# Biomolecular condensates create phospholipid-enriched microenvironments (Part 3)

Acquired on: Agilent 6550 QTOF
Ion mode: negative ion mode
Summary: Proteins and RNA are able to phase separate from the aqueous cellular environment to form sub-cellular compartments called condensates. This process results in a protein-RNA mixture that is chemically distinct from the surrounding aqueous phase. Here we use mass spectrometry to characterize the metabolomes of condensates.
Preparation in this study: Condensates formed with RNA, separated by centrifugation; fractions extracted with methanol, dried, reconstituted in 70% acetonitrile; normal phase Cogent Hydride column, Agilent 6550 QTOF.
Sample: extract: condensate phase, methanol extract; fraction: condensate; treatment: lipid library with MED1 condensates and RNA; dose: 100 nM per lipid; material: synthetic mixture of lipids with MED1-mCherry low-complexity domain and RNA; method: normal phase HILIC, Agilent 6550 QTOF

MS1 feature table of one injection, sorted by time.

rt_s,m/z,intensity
1124,256.961,6.5e3
1124,319.015,5.7e3
1125,101.061,3.4e4
1125,269.248,1.4e4
1125,157.123,1.1e4
1125,391.908,9.4e3
1125,283.154,9.3e3
1125,213.186,9.1e3
1125,356.946,5.4e3
1126,119.035,2.2e4
1126,241.217,1.7e4
1126,208.142,6.6e3
1126,254.909,5.3e3
1127,313.931,3.2e4
1127,275.165,2.3e4
1127,354.945,1.7e4
1127,368.962,1.2e4
1127,415.109,8.8e3
1127,249.973,7.8e3
1127,280.962,7.4e3
1127,328.944,5.6e3
1127,300.928,5.5e3
1128,314.928,3.3e4
1128,248.939,1.5e4
1128,267.086,1.4e4
1128,143.072,8.5e3
1128,378.944,5.7e3
1128,267.123,5.5e3
1128,331.153,4.9e3
1129,256.236,9.3e3
1129,233.980,7.4e3
1129,358.994,6.7e3
1129,169.963,6.2e3
1129,575.128,6.2e3
1129,303.019,5.7e3
1129,194.938,5.4e3
1130,136.992,2.1e4
1130,211.134,2.0e4
1130,129.056,1.7e4
1130,197.081,8.3e3
1130,562.114,7.3e3
1130,142.996,6.1e3
1130,364.890,5.9e3
1130,482.158,5.6e3
1130,281.137,5.6e3
1131,234.158,3.5e4
1131,246.994,3.0e4
1131,281.103,2.4e4
1131,241.109,2.3e4
1131,225.143,1.4e4
1131,437.023,9.5e3
1131,326.992,9.2e3
1131,511.167,5.6e3
1131,277.969,5.5e3
1131,252.096,5.5e3
1132,207.139,3.8e4
1132,235.953,2.6e4
1132,168.989,1.7e4
1132,265.144,1.6e4
1132,132.924,1.2e4
1132,120.977,1.0e4
1132,414.885,9.9e3
1132,545.117,9.0e3
1132,324.919,8.2e3
1132,325.198,7.2e3
1132,214.968,7.0e3
1132,373.062,6.4e3
1132,253.108,6.3e3
1132,293.946,5.1e3
1133,276.969,4.0e4
1133,131.035,3.5e4
1133,210.932,3.3e4
1133,370.868,2.7e4
1133,286.912,2.6e4
1133,73.029,1.7e4
1133,42.999,1.7e4
1133,100.934,1.2e4
1133,215.005,1.1e4
1133,75.009,8.4e3
1133,236.105,7.6e3
1133,211.973,7.6e3
1133,297.279,7.0e3
1133,227.040,7.0e3
1133,263.164,6.6e3
1133,230.989,6.1e3
1133,115.004,5.4e3
1133,451.145,5.2e3
1134,359.046,3.3e4
1134,234.922,2.6e4
1134,269.139,2.2e4
1134,153.056,1.9e4
1134,561.113,1.9e4
1134,481.155,1.7e4
1134,162.983,1.6e4
1134,272.884,1.5e4
1134,288.909,1.3e4
1134,195.066,1.2e4
1134,118.993,1.1e4
1134,312.900,9.8e3
1134,34.968,9.1e3
1134,209.934,8.9e3
1134,430.835,8.2e3
1134,493.079,7.1e3
1134,192.991,6.4e3
1134,346.037,5.4e3
1135,277.181,4.3e4
1135,294.890,1.2e4
1135,297.170,8.5e3
1135,294.981,8.3e3
1135,347.067,8.0e3
1135,139.996,7.7e3
1135,224.948,6.5e3
1135,157.088,6.4e3
1135,234.005,6.4e3
1135,281.174,6.2e3
1135,254.148,4.9e3
1135,280.982,4.3e3
1136,226.990,1.6e4
1136,194.989,1.5e4
1136,367.212,1.5e4
1136,227.129,1.3e4
1136,155.948,1.3e4
1136,265.180,9.6e3
1136,170.991,9.0e3
1136,306.908,8.9e3
1136,374.894,8.4e3
1136,183.033,8.2e3
1136,237.147,7.9e3
1136,182.965,7.6e3
1136,209.154,6.8e3
1136,234.979,6.3e3
1137,484.138,4.5e4
1137,237.113,2.8e4
1137,95.980,1.7e4
1137,222.953,1.6e4
1137,468.014,1.5e4
1137,167.020,1.3e4
1137,199.134,1.1e4
1137,186.085,1.0e4
1137,117.928,1.0e4
1137,197.155,1.0e4
1137,281.070,8.8e3
1137,182.984,7.4e3
1137,474.848,6.9e3
1137,151.076,6.6e3
1137,238.980,6.0e3
1137,199.009,5.8e3
1137,285.992,5.6e3
1138,294.179,4.4e4
1138,127.076,3.5e4
1138,242.148,2.7e4
1138,90.986,1.9e4
1138,170.082,1.5e4
1138,247.940,1.4e4
1138,257.139,1.3e4
1138,152.007,1.3e4
1138,327.181,1.1e4
1138,156.946,1.0e4
1138,161.020,9.9e3
1138,737.046,9.8e3
1138,211.097,7.5e3
1138,239.092,7.4e3
1138,363.933,6.4e3
1139,325.168,2.1e4
1139,244.984,2.1e4
1139,272.088,1.5e4
1139,199.098,1.4e4
1139,255.161,1.3e4
1139,311.902,1.3e4
1139,277.146,1.0e4
1139,129.019,8.6e3
1139,379.252,8.2e3
1139,270.990,7.4e3
1139,365.929,7.0e3
1139,302.992,7.0e3
1139,284.268,6.8e3
1139,134.993,6.5e3
1140,260.956,1.7e4
1140,220.991,1.6e4
1140,227.092,1.5e4
1140,276.989,1.2e4
1140,170.019,1.1e4
1140,343.003,6.4e3
1141,453.998,3.4e4
1141,247.170,1.3e4
1142,172.070,3.0e4
1142,109.997,1.5e4
1142,306.962,1.2e4
1143,340.000,4.2e4
1143,311.176,2.0e4
1143,304.115,1.7e4
1143,156.029,1.7e4
1143,339.181,1.3e4
1144,419.174,2.2e4
1144,324.190,2.1e4
1144,346.000,2.0e4
1148,307.191,3.1e4
1150,215.067,2.5e4
1150,307.154,2.0e4
1154,261.073,2.6e4
